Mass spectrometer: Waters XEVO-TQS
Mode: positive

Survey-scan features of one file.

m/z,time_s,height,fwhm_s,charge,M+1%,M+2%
61.060,5,2.0e6,4,-,-,-
143.932,6,4.5e6,62,-,-,-
88.087,7,2.4e6,6,-,-,-
60.932,9,3.5e6,8,-,-,-
133.109,9,2.6e6,16,-,-,-
180.435,9,2.6e6,11,-,-,-
141.371,9,2.3e6,8,-,-,-
156.100,9,2.2e6,7,-,-,-
167.179,10,3.8e6,10,-,-,-
84.565,10,2.6e6,5,-,-,-
88.151,10,2.5e6,12,-,-,-
85.205,11,4.0e6,41,-,-,-
60.740,11,3.2e6,13,-,-,-
131.893,11,2.0e6,8,-,-,-
256.894,12,2.6e6,4,-,-,-
161.479,12,2.5e6,9,-,-,-
87.831,13,2.9e6,13,-,-,-
126.001,13,2.8e6,6,-,-,-
96.733,13,2.8e6,13,-,-,-
130.163,13,2.1e6,7,-,-,-
138.745,14,2.6e6,9,-,-,-
182.740,14,2.3e6,12,-,-,-
184.469,14,2.3e6,7,-,-,-
88.215,15,3.5e6,12,-,-,-
177.489,15,3.0e6,54,-,-,-
166.923,15,2.3e6,10,-,-,-
218.601,15,2.2e6,17,-,-,-
131.252,15,1.9e6,5,-,-,-
87.703,16,3.2e6,18,-,-,-
182.996,16,2.9e6,10,-,-,-
145.085,16,2.6e6,8,-,-,-
130.035,17,2.9e6,15,-,-,-
55.681,17,2.2e6,10,-,-,-
170.893,17,1.7e6,9,-,-,-
278.666,18,3.6e6,31,-,-,-
171.149,18,3.5e6,17,-,-,-
256.830,18,2.8e6,10,-,-,-
149.312,18,2.7e6,20,-,-,-
156.100,18,2.7e6,10,-,-,-
155.908,18,2.6e6,8,-,-,-
171.341,18,2.2e6,8,-,-,-
96.669,18,2.1e6,9,-,-,-
219.241,19,3.4e6,16,-,-,-
256.958,19,2.8e6,19,-,-,-
100.256,19,2.7e6,14,-,-,-
145.021,19,2.5e6,20,-,-,-
160.519,19,2.3e6,8,-,-,-
131.829,20,2.9e6,43,-,-,-
166.154,20,2.5e6,18,-,-,-
162.248,20,2.3e6,11,-,-,-
132.597,20,2.1e6,8,-,-,-
97.758,21,4.0e6,54,-,-,-
56.129,21,3.4e6,37,-,-,-
156.868,21,3.4e6,34,-,-,-
131.957,21,3.3e6,50,-,-,-
139.129,21,2.3e6,6,-,-,-
87.511,21,1.9e6,8,-,-,-
256.638,21,1.9e6,6,-,-,-
278.602,22,3.6e6,17,-,-,-
219.305,22,2.2e6,9,-,-,-
174.991,22,2.2e6,7,-,-,-
138.873,22,2.1e6,14,-,-,-
144.188,23,5.0e6,3,-,-,-
132.021,23,2.9e6,10,-,-,-
150.464,23,2.7e6,13,-,-,-
257.086,23,2.7e6,18,-,-,-
143.612,23,2.5e6,7,-,-,-
166.026,23,2.2e6,19,-,-,-
55.937,24,2.6e6,16,-,-,-
140.794,25,4.0e6,38,-,-,-
143.484,25,3.1e6,7,-,-,-
183.060,25,2.7e6,17,-,-,-
84.629,25,2.6e6,20,-,-,-
60.996,25,2.5e6,10,-,-,-
256.702,25,2.4e6,19,-,-,-
139.193,25,2.4e6,22,-,-,-
155.844,25,2.2e6,9,-,-,-
97.118,25,2.0e6,7,-,-,-
87.767,26,3.3e6,11,-,-,-
131.636,26,2.6e6,14,-,-,-
138.809,26,2.4e6,9,-,-,-
75.022,26,2.1e6,5,-,-,-
138.553,26,1.9e6,5,-,-,-
183.316,27,2.7e6,7,-,-,-
167.051,27,2.7e6,19,-,-,-
165.962,27,2.3e6,21,-,-,-
156.164,27,2.1e6,6,-,-,-
160.198,27,1.9e6,4,-,-,-
85.269,28,3.3e6,37,-,-,-
182.740,28,2.9e6,11,-,-,-
161.863,28,2.7e6,7,-,-,-
171.021,28,2.6e6,8,-,-,-
160.006,28,2.2e6,15,-,-,-
55.809,29,3.1e6,18,-,-,-
166.987,29,2.8e6,9,-,-,-
55.616,29,2.6e6,7,-,-,-
143.548,29,2.6e6,18,-,-,-
115.498,29,2.4e6,15,-,-,-
201.119,29,1.7e6,11,-,-,-
145.149,30,2.4e6,25,-,-,-
130.932,31,2.9e6,26,-,-,-
88.023,31,2.6e6,29,-,-,-
61.188,32,3.4e6,55,-,-,-
218.729,32,2.4e6,6,-,-,-
96.925,33,2.2e6,12,-,-,-
256.894,34,3.3e6,30,-,-,-
183.188,34,3.1e6,22,-,-,-
127.602,34,2.9e6,25,-,-,-
257.022,34,2.9e6,22,-,-,-
106.212,34,2.0e6,12,-,-,-
130.163,35,3.1e6,7,-,-,-
144.252,35,2.6e6,29,-,-,-
97.182,35,2.5e6,7,-,-,-
132.213,35,2.4e6,16,-,-,-
185.046,35,2.4e6,10,-,-,-
97.053,35,2.2e6,6,-,-,-
175.248,35,2.0e6,10,-,-,-
143.676,36,3.7e6,55,-,-,-
88.279,36,3.4e6,5,-,-,-
139.065,36,3.2e6,12,-,-,-
257.150,36,2.8e6,11,-,-,-
139.001,36,2.6e6,32,-,-,-
178.193,36,2.4e6,10,-,-,-
102.113,36,2.0e6,10,-,-,-
198.686,37,3.2e6,42,-,-,-
199.390,37,2.9e6,11,-,-,-
88.151,37,2.8e6,12,-,-,-
166.090,37,2.6e6,21,-,-,-
132.341,38,3.0e6,12,-,-,-
112.872,38,2.9e6,7,-,-,-
116.266,38,2.8e6,21,-,-,-
121.582,38,2.4e6,16,-,-,-
167.179,38,2.1e6,11,-,-,-
123.503,38,1.9e6,7,-,-,-
84.629,39,3.3e6,34,-,-,-
98.334,39,3.2e6,25,-,-,-
113.064,39,3.1e6,58,-,-,-
117.611,39,3.1e6,17,-,-,-
139.193,39,3.0e6,18,-,-,-
113.256,39,2.9e6,23,-,-,-
157.381,39,2.5e6,6,-,-,-
182.868,39,2.2e6,25,-,-,-
85.333,39,2.2e6,7,-,-,-
130.099,39,2.0e6,13,-,-,-
176.592,40,3.2e6,56,-,-,-
131.124,40,3.1e6,10,-,-,-
144.701,40,2.9e6,13,-,-,-
149.312,40,2.8e6,10,-,-,-
113.000,40,2.7e6,32,-,-,-
115.562,40,2.6e6,9,-,-,-
156.164,40,2.6e6,14,-,-,-
128.434,40,2.5e6,30,-,-,-
99.871,40,2.2e6,8,-,-,-
87.895,41,2.9e6,69,-,-,-
130.804,41,2.8e6,9,-,-,-
256.830,41,2.7e6,19,-,-,-
132.277,41,2.5e6,12,-,-,-
131.764,41,2.4e6,23,-,-,-
87.639,41,2.4e6,26,-,-,-
144.637,41,2.4e6,12,-,-,-
96.861,41,2.4e6,20,-,-,-
96.797,41,2.2e6,9,-,-,-
87.703,41,2.2e6,13,-,-,-
170.893,41,1.9e6,13,-,-,-
279.370,42,3.9e6,20,-,-,-
128.242,42,3.6e6,78,-,-,-
58.499,42,3.3e6,56,-,-,-
130.868,42,3.1e6,40,-,-,-
106.020,42,2.7e6,20,-,-,-
279.306,43,3.9e6,136,-,-,-
138.809,43,2.6e6,15,-,-,-
132.917,43,1.8e6,8,-,-,-
132.981,44,2.4e6,5,-,-,-
143.612,45,3.3e6,26,-,-,-
167.115,45,2.9e6,11,-,-,-
218.665,45,2.8e6,9,-,-,-
160.070,45,2.8e6,11,-,-,-
140.666,45,2.8e6,30,-,-,-
142.459,45,2.7e6,12,-,-,-
162.120,45,2.6e6,7,-,-,-
130.612,45,2.2e6,12,-,-,-
56.065,46,2.8e6,27,-,-,-
113.192,46,2.4e6,10,-,-,-
132.725,46,2.3e6,19,-,-,-
256.638,46,2.2e6,23,-,-,-
116.266,47,3.1e6,22,-,-,-
131.188,47,2.5e6,48,-,-,-
171.213,47,2.3e6,10,-,-,-
97.053,48,4.0e6,11,-,-,-
256.958,48,3.4e6,12,-,-,-
183.509,48,3.0e6,57,-,-,-
129.907,48,2.5e6,13,-,-,-
170.829,48,2.3e6,12,-,-,-
74.702,48,2.3e6,8,-,-,-
88.279,48,2.2e6,17,-,-,-
70.155,49,2.7e6,7,-,-,-
116.330,49,1.9e6,8,-,-,-
182.932,50,3.5e6,24,-,-,-
156.228,50,3.2e6,7,-,-,-
97.438,50,2.5e6,9,-,-,-
